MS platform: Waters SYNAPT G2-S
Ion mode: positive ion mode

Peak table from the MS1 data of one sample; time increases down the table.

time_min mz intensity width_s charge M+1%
11.00 840.5370 2.2e3 41 - -
11.00 722.6607 2.1e3 46 - -
11.00 735.4773 2.0e3 42 - -
11.00 652.4166 2.0e3 29 - -
11.00 799.0187 1.8e3 37 - -
11.00 792.9089 1.8e3 25 - -
11.00 837.5334 1.7e3 46 - -
11.00 829.1149 1.7e3 17 - -
11.06 723.4556 3.4e3 82 - -
11.06 757.4827 3.1e3 37 - -
11.06 789.4982 2.7e3 87 - -
11.06 684.4324 2.3e3 34 - -
11.06 731.4796 2.1e3 29 - -
11.06 765.1527 1.8e3 41 - -
11.06 736.2927 1.7e3 24 - -
11.06 832.5347 1.7e3 62 - -
11.06 806.5338 1.6e3 42 - -
11.12 735.4612 2.4e3 66 - -
11.12 714.4575 2.1e3 49 - -
11.12 700.8621 2.1e3 20 - -
11.12 665.4126 1.9e3 29 - -
11.20 312.3266 2.6e6 13 - -
11.20 441.2969 2.6e3 17 - -
11.26 808.5124 2.4e3 49 - -
11.26 807.5146 1.9e3 53 - -
11.26 724.4672 1.9e3 41 - -
11.26 805.5177 1.7e3 32 - -
11.26 173.0789 1.7e3 89 - -
11.34 713.4567 3.1e3 29 - -
11.34 797.5049 2.7e3 20 - -
11.34 696.4417 2.2e3 32 - -
11.34 790.5049 1.7e3 29 - -
11.34 710.4577 1.7e3 46 - -
11.40 695.4478 1.9e3 24 - -
11.40 742.4881 1.9e3 29 - -
11.40 217.1050 1.7e3 66 - -
11.40 708.4537 1.6e3 69 - -
11.48 789.5124 2.4e3 49 - -
11.48 776.4934 2.2e3 49 - -
11.48 229.1416 2.1e3 87 - -
11.48 833.5274 1.8e3 37 - -
11.48 787.4961 1.7e3 17 - -
11.48 828.5414 1.6e3 17 - -
11.54 795.5216 1.8e3 44 - -
11.54 745.4754 1.7e3 12 - -
11.54 827.5364 1.6e3 53 - -
11.74 708.5100 1.6e5 17 1 45
11.74 663.4521 1.4e5 17 1 42
11.74 685.4341 1.2e5 17 1 43
11.74 701.4081 4.3e4 17 1 44
11.74 607.3896 2.8e4 17 1 39
11.74 495.2650 2.6e4 17 1 35
11.74 551.3269 1.9e4 17 1 33
11.74 439.2028 1.3e4 17 - -
11.74 736.5411 8.5e3 17 - -
11.74 804.5526 2.1e3 49 - -
11.82 826.5307 1.8e3 94 - -
11.88 830.5699 2.8e3 25 1 60
11.88 836.6133 2.4e3 37 1 57
11.88 731.4667 1.7e3 33 - -
11.88 788.4992 1.7e3 20 - -
11.88 737.4708 1.7e3 40 - -
11.96 832.5806 1.7e4 37 1 51
11.96 769.4862 1.8e3 41 - -
12.02 810.5993 2.5e4 42 1 48
12.02 848.5545 9.9e3 37 1 50
12.02 774.4975 1.7e3 41 - -
12.16 720.6238 2.7e3 24 1 66
12.16 735.4745 2.0e3 32 - -
12.16 719.4697 1.6e3 70 - -
12.22 713.5240 2.2e3 29 - -
12.22 714.5284 1.8e3 29 - -
12.22 780.5393 1.8e3 32 - -
12.30 694.6129 3.6e3 32 1 56
12.30 687.5151 3.0e3 20 1 42
12.35 687.5060 2.2e3 29 1 56
12.43 279.0934 1.7e3 49 - -
12.55 689.5456 1.0e4 12 - -
12.55 705.5196 7.8e3 15 - -
12.55 712.6224 4.4e3 15 - -
12.55 720.4437 1.8e3 15 - -
12.63 780.5511 1.4e4 24 1 47
12.63 802.5336 9.1e3 20 1 53
12.63 722.6426 7.4e3 17 1 57
12.63 715.5398 6.2e3 33 1 44
12.63 818.5078 4.0e3 24 1 77
12.63 783.0623 2.1e3 33 - -
12.63 716.4671 1.7e3 29 - -
12.69 800.5376 4.0e3 40 - -
12.83 769.4729 2.9e3 41 - -
12.91 831.5571 2.1e3 45 - -
13.25 103.9560 1.5e4 21 - -
13.25 124.0872 9.9e3 25 - -
13.25 144.9826 8.0e3 21 - -
13.25 105.9541 6.6e3 21 - -
13.25 146.9807 3.6e3 29 - -
13.25 217.1053 2.5e3 34 - -
13.25 279.0935 1.8e3 38 - -
13.31 715.5410 6.5e3 13 - -
13.31 820.5177 3.4e3 17 - -
13.31 229.1416 3.4e3 24 - -
13.39 782.5670 3.8e5 16 1 43
13.39 808.5812 3.1e5 16 1 42
13.39 828.5501 2.6e5 12 1 49
13.39 806.5680 2.1e5 16 1 42
13.39 804.5497 1.6e5 16 1 47
13.39 844.5245 1.4e5 12 1 48
13.39 798.5396 1.2e5 12 1 43
13.39 830.5623 1.2e5 16 1 39
13.39 824.5548 1.0e5 12 1 49
13.39 846.5340 7.8e4 21 1 5
13.39 756.5520 4.0e4 16 1 48
13.39 778.5346 3.1e4 16 1 48
13.39 834.5949 2.1e4 16 1 51
13.39 780.5508 1.7e4 16 1 51
13.39 812.6137 1.5e4 16 1 49
13.39 802.5337 1.1e4 21 1 80
13.39 772.5243 9.8e3 21 - -
13.39 723.4914 9.5e3 12 - -
13.39 794.5642 6.4e3 24 - -
13.39 835.6676 6.2e3 16 - -
13.39 796.5808 4.6e3 12 - -
13.39 789.4946 3.8e3 21 - -
13.39 734.4579 3.8e3 17 - -
13.39 837.6184 3.4e3 33 - -
13.39 772.5813 3.3e3 29 - -
13.39 725.5600 3.0e3 21 - -
13.39 230.1404 2.9e3 12 - -
13.39 809.6530 2.6e3 24 - -
13.39 746.4643 2.3e3 21 - -
13.45 760.5838 2.3e5 17 1 43
13.45 786.5994 1.5e5 16 1 45
13.45 813.6829 2.9e4 21 - -
13.45 758.5657 2.2e4 21 1 50
13.45 734.5681 1.9e4 17 1 48
13.45 184.0736 1.7e4 21 - -
13.45 703.5726 1.7e4 26 - -
13.45 802.5468 5.9e3 24 - -
13.45 768.5500 4.5e3 12 1 65
13.45 755.3741 1.6e3 21 - -
13.52 122.9644 1.7e4 12 - -
13.52 230.8902 7.4e3 17 - -
13.52 137.9645 4.9e3 20 - -
13.52 182.9621 3.9e3 17 - -
13.60 113.9641 7.9e4 37 1 6
13.60 111.9687 4.0e3 33 - -
13.66 241.8837 3.4e3 21 - -
13.66 213.8892 3.1e3 21 - -
13.66 184.8854 1.6e3 21 - -
13.74 131.9302 6.9e3 17 - -
13.74 133.9278 2.9e3 17 - -
13.79 258.8864 2.1e3 41 - -
13.87 142.9665 3.3e3 56 1 7
13.87 172.9774 2.0e3 53 - -
13.93 137.9879 2.8e4 52 1 6
13.93 275.8887 2.0e3 64 1 20
13.99 217.8603 2.0e3 40 - -
14.13 234.8626 2.0e3 48 - -
